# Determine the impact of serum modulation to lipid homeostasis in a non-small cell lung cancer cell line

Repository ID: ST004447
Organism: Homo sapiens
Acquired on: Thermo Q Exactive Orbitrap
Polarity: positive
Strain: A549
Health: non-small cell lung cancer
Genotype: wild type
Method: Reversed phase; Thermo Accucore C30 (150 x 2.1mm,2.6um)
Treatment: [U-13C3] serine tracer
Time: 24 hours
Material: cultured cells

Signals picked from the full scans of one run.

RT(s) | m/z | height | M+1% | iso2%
3 | 297.082 | 1.5e5 | - | -
3 | 271.169 | 9.2e4 | - | -
6 | 283.069 | 1.7e5 | - | -
8 | 261.087 | 1.3e5 | - | -
26 | 389.250 | 9.3e4 | - | -
74 | 645.272 | 1.1e5 | - | -
100 | 596.327 | 1.3e5 | 29 | -
100 | 818.427 | 1.1e5 | 19 | -
101 | 622.306 | 4.8e5 | 32 | -
102 | 303.143 | 1.7e5 | - | -
102 | 324.201 | 1.3e5 | - | -
103 | 382.279 | 1.4e5 | - | -
104 | 500.379 | 5.3e5 | 23 | -
104 | 442.337 | 3.8e5 | 21 | -
104 | 498.363 | 2.9e5 | 27 | -
104 | 440.321 | 2.7e5 | 22 | -
104 | 283.069 | 1.1e5 | - | -
104 | 588.315 | 9.4e4 | - | -
106 | 558.421 | 7.3e5 | 25 | 5
106 | 556.405 | 2.7e5 | - | -
106 | 675.507 | 1.6e5 | - | -
106 | 554.176 | 1.2e5 | 42 | 31
107 | 297.082 | 1.7e5 | - | -
107 | 672.488 | 1.6e5 | - | -
107 | 484.347 | 1.4e5 | - | -
107 | 528.373 | 1.3e5 | - | -
107 | 355.069 | 1.1e5 | - | -
107 | 338.341 | 9.6e4 | 24 | -
107 | 616.462 | 6.4e5 | 33 | -
107 | 614.446 | 2.5e5 | 31 | -
109 | 674.504 | 4.6e5 | - | -
109 | 594.160 | 1.1e5 | - | -
109 | 732.546 | 3.6e5 | - | -
109 | 371.101 | 2.1e5 | 20 | -
109 | 389.111 | 1.2e5 | - | -
110 | 271.169 | 1.1e5 | - | -
111 | 396.295 | 2.5e5 | - | -
112 | 379.237 | 9.2e4 | - | -
112 | 299.061 | 1.4e5 | - | -
112 | 730.530 | 1.3e5 | 40 | -
112 | 454.337 | 1.3e5 | - | -
112 | 480.156 | 9.3e4 | - | -
113 | 338.253 | 2.0e5 | 15 | -
113 | 267.171 | 1.3e5 | - | -
113 | 733.549 | 1.2e5 | 34 | -
114 | 223.063 | 2.1e5 | - | -
114 | 646.473 | 1.1e5 | - | -
115 | 225.042 | 1.1e5 | - | -
115 | 790.588 | 2.4e5 | 42 | -
115 | 341.108 | 1.7e5 | - | -
115 | 602.446 | 1.3e5 | - | -
116 | 848.629 | 1.3e5 | - | -
116 | 572.398 | 9.7e4 | 28 | -
118 | 514.395 | 1.1e5 | 30 | -
119 | 470.368 | 9.7e4 | - | -
120 | 383.115 | 1.8e5 | - | -
124 | 210.133 | 1.0e5 | - | -
124 | 239.127 | 1.0e5 | - | -
126 | 203.052 | 4.0e5 | - | -
126 | 645.271 | 2.7e5 | - | -
126 | 398.150 | 1.7e5 | - | -
127 | 301.140 | 1.4e5 | - | -
127 | 298.096 | 1.2e5 | - | -
127 | 441.172 | 9.5e4 | - | -
127 | 219.142 | 1.4e5 | - | -
128 | 281.106 | 1.3e5 | - | -
128 | 242.099 | 2.6e5 | - | -
128 | 239.127 | 1.9e5 | - | -
129 | 314.159 | 1.8e5 | - | -
129 | 591.224 | 1.8e5 | - | -
129 | 247.173 | 1.7e5 | - | -
129 | 261.011 | 1.7e5 | - | -
129 | 330.154 | 1.1e5 | - | -
129 | 267.145 | 1.1e5 | - | -
129 | 226.045 | 9.9e4 | - | -
129 | 821.377 | 9.2e4 | - | -
129 | 271.114 | 3.0e5 | - | -
129 | 279.159 | 1.9e5 | - | -
129 | 519.241 | 1.7e5 | - | -
129 | 297.169 | 1.5e5 | - | -
129 | 230.186 | 1.4e5 | - | -
129 | 389.250 | 1.3e5 | - | -
130 | 363.141 | 2.0e5 | - | -
130 | 402.212 | 1.9e5 | - | -
130 | 293.099 | 1.5e5 | - | -
130 | 264.144 | 1.3e5 | - | -
131 | 248.149 | 4.0e5 | - | -
131 | 265.104 | 3.9e5 | - | -
131 | 281.099 | 3.1e5 | - | -
131 | 291.120 | 3.1e5 | - | -
131 | 332.170 | 3.0e5 | - | -
131 | 286.164 | 2.9e5 | - | -
131 | 269.099 | 2.9e5 | - | -
131 | 239.127 | 2.1e5 | - | -
131 | 255.120 | 1.8e5 | - | -
131 | 355.136 | 1.8e5 | - | -
131 | 451.193 | 1.7e5 | - | -
131 | 223.094 | 1.6e5 | - | -
131 | 411.093 | 1.5e5 | - | -
131 | 411.162 | 1.4e5 | - | -
131 | 251.088 | 1.3e5 | - | -
131 | 240.180 | 1.2e5 | - | -
131 | 343.136 | 1.1e5 | - | -
131 | 241.154 | 1.1e5 | - | -
131 | 272.149 | 6.0e5 | - | -
131 | 283.114 | 5.6e5 | - | -
131 | 321.130 | 4.7e5 | - | -
131 | 220.118 | 4.4e5 | - | -
131 | 217.104 | 3.8e5 | - | -
131 | 277.104 | 3.7e5 | - | -
131 | 260.149 | 3.6e5 | - | -
131 | 273.166 | 3.5e5 | - | -
131 | 337.125 | 3.5e5 | - | -
131 | 346.185 | 3.4e5 | - | -
131 | 205.068 | 3.2e5 | - | -
131 | 215.125 | 3.1e5 | - | -
131 | 376.196 | 3.1e5 | - | -
131 | 267.131 | 2.9e5 | - | -
131 | 307.115 | 2.6e5 | - | -
131 | 329.156 | 2.6e5 | - | -
131 | 311.109 | 2.4e5 | - | -
131 | 221.018 | 2.4e5 | - | -
131 | 416.227 | 2.4e5 | - | -
131 | 239.088 | 2.2e5 | - | -
131 | 446.238 | 2.0e5 | - | -
131 | 323.110 | 1.8e5 | - | -
131 | 413.177 | 1.7e5 | - | -
131 | 326.165 | 1.7e5 | - | -
131 | 288.144 | 1.6e5 | - | -
131 | 362.180 | 1.6e5 | - | -
131 | 306.154 | 1.5e5 | - | -
131 | 349.125 | 1.4e5 | - | -
131 | 509.235 | 1.3e5 | - | -
131 | 353.120 | 1.3e5 | - | -
131 | 379.136 | 1.2e5 | - | -
131 | 226.951 | 9.7e4 | - | -
131 | 235.132 | 9.4e4 | - | -
132 | 335.146 | 4.7e5 | - | -
132 | 313.125 | 1.6e5 | - | -
132 | 432.222 | 1.6e5 | - | -
132 | 210.050 | 1.5e5 | - | -
132 | 309.130 | 7.9e5 | 13 | -
132 | 295.151 | 7.2e5 | - | -
132 | 369.151 | 2.6e5 | - | -
132 | 386.217 | 2.6e5 | - | -
132 | 255.122 | 2.1e5 | - | -
132 | 243.122 | 2.1e5 | - | -
132 | 305.135 | 1.9e5 | - | -
132 | 358.185 | 1.9e5 | - | -
132 | 318.154 | 1.5e5 | - | -
132 | 265.140 | 1.4e5 | - | -
132 | 225.109 | 1.3e5 | - | -
132 | 328.175 | 1.3e5 | - | -
132 | 419.167 | 1.3e5 | - | -
132 | 280.123 | 1.3e5 | - | -
132 | 536.306 | 1.1e5 | - | -
132 | 262.128 | 9.6e4 | - | -
133 | 262.164 | 5.5e5 | - | -
133 | 296.065 | 5.4e5 | - | -
133 | 269.136 | 5.1e5 | - | -
133 | 253.104 | 4.9e5 | - | -
133 | 404.227 | 4.5e5 | - | -
133 | 390.212 | 4.2e5 | - | -
133 | 349.162 | 3.5e5 | - | -
133 | 285.130 | 2.3e5 | - | -
133 | 377.156 | 2.1e5 | - | -
133 | 427.193 | 1.9e5 | - | -
133 | 388.196 | 1.8e5 | - | -
133 | 425.177 | 1.8e5 | - | -
133 | 465.208 | 1.5e5 | - | -
133 | 352.180 | 1.1e5 | - | -
133 | 523.251 | 1.1e5 | - | -
133 | 219.026 | 1.1e5 | - | -
133 | 433.183 | 1.0e5 | - | -
133 | 508.311 | 9.6e4 | - | -
134 | 339.141 | 8.3e5 | 14 | -
134 | 297.130 | 7.2e5 | - | -
134 | 411.198 | 5.2e5 | - | -
134 | 409.183 | 4.2e5 | - | -
134 | 513.266 | 2.4e5 | - | -
134 | 234.133 | 1.7e5 | - | -
134 | 479.224 | 1.5e5 | - | -
134 | 333.130 | 1.3e5 | - | -
134 | 469.204 | 1.2e5 | - | -
134 | 423.162 | 1.1e5 | - | -
134 | 225.034 | 1.0e5 | - | -
134 | 264.180 | 9.7e4 | - | -
134 | 211.094 | 9.7e4 | - | -
134 | 459.256 | 9.4e4 | - | -
134 | 281.135 | 5.4e5 | - | -
134 | 237.109 | 1.9e5 | - | -
134 | 393.151 | 1.7e5 | - | -
134 | 437.178 | 1.5e5 | - | -
134 | 493.240 | 1.4e5 | - | -
134 | 261.130 | 1.3e5 | - | -
134 | 307.094 | 1.2e5 | - | -
134 | 661.245 | 1.1e5 | - | -
135 | 267.120 | 7.8e5 | - | -
135 | 348.201 | 6.9e5 | - | -
135 | 304.175 | 6.6e5 | - | -
135 | 355.172 | 6.3e5 | - | -
135 | 311.089 | 5.0e5 | - | -
135 | 365.157 | 5.0e5 | - | -
135 | 343.172 | 4.6e5 | - | -
135 | 313.162 | 4.5e5 | - | -
135 | 292.175 | 4.2e5 | - | -
135 | 300.180 | 3.3e5 | - | -
135 | 299.146 | 3.2e5 | - | -
135 | 257.138 | 2.6e5 | - | -
135 | 302.159 | 2.4e5 | - | -
135 | 278.159 | 2.3e5 | - | -
135 | 283.094 | 2.3e5 | - | -
135 | 372.201 | 2.3e5 | - | -
135 | 244.154 | 2.3e5 | - | -
135 | 391.172 | 2.0e5 | - | -
135 | 367.136 | 2.0e5 | - | -
135 | 343.210 | 1.9e5 | - | -
135 | 301.164 | 1.9e5 | - | -
135 | 387.198 | 1.8e5 | - | -
135 | 353.099 | 1.6e5 | - | -
135 | 490.264 | 1.6e5 | - | -
135 | 397.126 | 1.5e5 | - | -
135 | 319.115 | 1.3e5 | - | -
135 | 357.151 | 1.2e5 | - | -
135 | 423.141 | 1.2e5 | - | -
135 | 471.219 | 1.2e5 | - | -
135 | 393.130 | 1.2e5 | - | -
135 | 441.152 | 1.2e5 | - | -
135 | 397.183 | 7.3e5 | - | -
135 | 365.193 | 5.4e5 | - | -
135 | 293.135 | 5.4e5 | - | -
135 | 369.131 | 4.9e5 | - | -
135 | 288.180 | 4.8e5 | - | -
135 | 423.198 | 4.5e5 | - | -
135 | 307.151 | 4.4e5 | - | -
135 | 327.141 | 4.3e5 | - | -
135 | 413.214 | 4.2e5 | - | -
135 | 395.167 | 4.0e5 | - | -
135 | 437.214 | 4.0e5 | - | -
135 | 351.141 | 4.0e5 | - | -
135 | 453.209 | 3.8e5 | - | -
135 | 363.177 | 3.8e5 | - | -
135 | 321.167 | 3.4e5 | - | -
135 | 325.105 | 3.3e5 | - | -
135 | 407.203 | 3.3e5 | - | -
135 | 251.125 | 3.1e5 | - | -
135 | 467.225 | 2.7e5 | - | -
135 | 253.140 | 2.7e5 | - | -
135 | 506.295 | 2.7e5 | - | -
135 | 265.111 | 2.5e5 | - | -
135 | 443.224 | 2.5e5 | - | -
135 | 439.193 | 2.4e5 | - | -
135 | 227.127 | 2.3e5 | - | -
135 | 407.167 | 2.1e5 | - | -
135 | 364.196 | 2.0e5 | - | -
135 | 497.235 | 2.0e5 | - | -
135 | 453.245 | 2.0e5 | - | -
135 | 345.130 | 1.8e5 | - | -
135 | 414.248 | 1.8e5 | - | -
135 | 319.151 | 1.7e5 | - | -
135 | 382.191 | 1.7e5 | - | -
135 | 419.203 | 1.5e5 | - | -
135 | 406.207 | 1.5e5 | - | -
135 | 385.125 | 1.4e5 | - | -
135 | 323.089 | 1.2e5 | - | -
135 | 527.246 | 1.2e5 | - | -
135 | 263.124 | 1.1e5 | - | -
135 | 267.157 | 1.1e5 | - | -
135 | 515.282 | 1.1e5 | - | -
136 | 351.177 | 6.8e5 | - | -
136 | 379.172 | 5.1e5 | - | -
136 | 427.230 | 3.4e5 | - | -
136 | 441.245 | 3.2e5 | - | -
136 | 381.151 | 2.7e5 | - | -
136 | 469.240 | 2.5e5 | - | -
136 | 511.251 | 2.1e5 | - | -
136 | 435.198 | 2.1e5 | - | -
136 | 460.253 | 1.9e5 | - | -
136 | 211.133 | 1.8e5 | - | -
136 | 457.204 | 1.7e5 | - | -
136 | 299.109 | 1.6e5 | - | -
136 | 464.248 | 1.6e5 | - | -
136 | 344.170 | 1.5e5 | - | -
136 | 221.117 | 1.5e5 | - | -
136 | 425.251 | 1.5e5 | - | -
136 | 483.219 | 1.4e5 | - | -
136 | 249.109 | 1.2e5 | - | -
136 | 463.229 | 1.2e5 | - | -
136 | 297.073 | 9.6e4 | - | -
136 | 339.177 | 6.3e5 | - | -
136 | 393.188 | 4.0e5 | - | -
136 | 483.256 | 3.0e5 | - | -
136 | 258.169 | 2.8e5 | - | -
136 | 425.157 | 2.6e5 | - | -
136 | 371.204 | 2.4e5 | - | -
136 | 335.183 | 2.3e5 | - | -
136 | 420.222 | 2.0e5 | - | -
136 | 408.222 | 1.8e5 | - | -
136 | 377.193 | 1.7e5 | - | -
136 | 449.214 | 1.7e5 | - | -
136 | 518.295 | 1.5e5 | - | -
136 | 361.161 | 1.4e5 | - | -
136 | 415.193 | 1.4e5 | - | -
136 | 338.217 | 1.1e5 | - | -
136 | 481.277 | 1.1e5 | - | -
136 | 347.183 | 9.9e4 | - | -
137 | 425.214 | 7.2e5 | - | -
137 | 383.167 | 6.0e5 | 16 | -
137 | 395.204 | 5.5e5 | - | -
137 | 439.230 | 5.4e5 | - | -
137 | 388.232 | 4.7e5 | - | -
137 | 276.180 | 4.7e5 | - | -
137 | 397.219 | 3.7e5 | - | -
137 | 313.104 | 3.4e5 | - | -
137 | 481.240 | 2.8e5 | - | -
137 | 322.185 | 2.4e5 | - | -
137 | 497.271 | 2.1e5 | - | -
137 | 421.183 | 2.0e5 | - | -
137 | 415.230 | 1.9e5 | - | -
137 | 301.104 | 1.7e5 | - | -
137 | 405.188 | 1.7e5 | - | -
137 | 335.189 | 1.6e5 | - | -
137 | 294.191 | 1.5e5 | - | -
137 | 342.191 | 1.5e5 | - | -
137 | 371.167 | 1.4e5 | - | -
137 | 374.180 | 1.4e5 | - | -
137 | 403.172 | 1.3e5 | - | -
137 | 235.133 | 1.3e5 | - | -
137 | 418.206 | 1.2e5 | - | -
137 | 479.260 | 1.2e5 | - | -
137 | 557.293 | 1.2e5 | - | -
137 | 431.203 | 1.1e5 | - | -
138 | 399.198 | 7.6e5 | 15 | -
138 | 590.228 | 6.3e5 | - | -
138 | 385.183 | 5.7e5 | - | -
138 | 316.175 | 5.3e5 | - | -
138 | 374.217 | 5.2e5 | - | -
138 | 360.201 | 4.5e5 | - | -
138 | 455.224 | 4.4e5 | - | -
138 | 367.209 | 3.4e5 | - | -
138 | 350.217 | 2.8e5 | - | -
138 | 381.131 | 2.6e5 | - | -
138 | 411.141 | 2.3e5 | - | -
138 | 309.109 | 2.3e5 | - | -
138 | 495.255 | 2.3e5 | - | -
138 | 372.237 | 2.2e5 | - | -
138 | 400.232 | 2.1e5 | - | -
138 | 299.089 | 1.9e5 | - | -
138 | 465.245 | 1.9e5 | - | -
138 | 455.261 | 1.7e5 | - | -
138 | 411.235 | 1.7e5 | - | -
138 | 365.136 | 1.7e5 | - | -
138 | 269.078 | 1.6e5 | - | -
138 | 539.282 | 1.6e5 | - | -
138 | 312.149 | 1.5e5 | - | -
138 | 340.123 | 1.5e5 | - | -
138 | 471.256 | 1.5e5 | - | -
138 | 347.146 | 1.4e5 | - | -
138 | 525.266 | 1.3e5 | - | -
138 | 501.266 | 1.2e5 | - | -
138 | 231.122 | 1.2e5 | - | -
138 | 429.152 | 1.1e5 | - | -
138 | 485.235 | 1.1e5 | - | -
138 | 383.203 | 7.9e5 | 15 | -
138 | 392.227 | 7.4e5 | - | -
138 | 309.167 | 5.6e5 | - | -
138 | 327.177 | 5.1e5 | - | -
138 | 441.209 | 4.9e5 | - | -
138 | 330.190 | 4.4e5 | - | -
138 | 409.219 | 4.1e5 | - | -
138 | 295.094 | 3.9e5 | - | -
138 | 306.191 | 3.4e5 | - | -
138 | 357.188 | 3.3e5 | - | -
138 | 421.219 | 2.7e5 | - | -
138 | 499.251 | 2.6e5 | - | -
138 | 337.104 | 2.4e5 | - | -
138 | 241.143 | 2.4e5 | - | -
138 | 276.144 | 2.3e5 | - | -
138 | 283.151 | 2.1e5 | - | -
138 | 299.185 | 2.0e5 | - | -
138 | 401.214 | 2.0e5 | - | -
138 | 355.210 | 1.9e5 | - | -
138 | 293.172 | 1.8e5 | - | -
138 | 615.403 | 1.8e5 | - | -
138 | 314.196 | 1.8e5 | - | -
138 | 478.264 | 1.7e5 | - | -
138 | 467.261 | 1.7e5 | - | -
138 | 259.153 | 1.6e5 | - | -
138 | 245.138 | 1.5e5 | - | -
138 | 381.225 | 1.5e5 | - | -
138 | 555.277 | 1.3e5 | - | -
138 | 499.287 | 1.3e5 | - | -
138 | 562.322 | 1.3e5 | - | -
138 | 328.211 | 1.3e5 | - | -
138 | 527.282 | 1.3e5 | - | -
138 | 485.271 | 1.2e5 | - | -
138 | 342.102 | 1.2e5 | - | -
138 | 476.248 | 1.2e5 | - | -
138 | 337.204 | 1.2e5 | - | -
138 | 387.235 | 1.1e5 | - | -
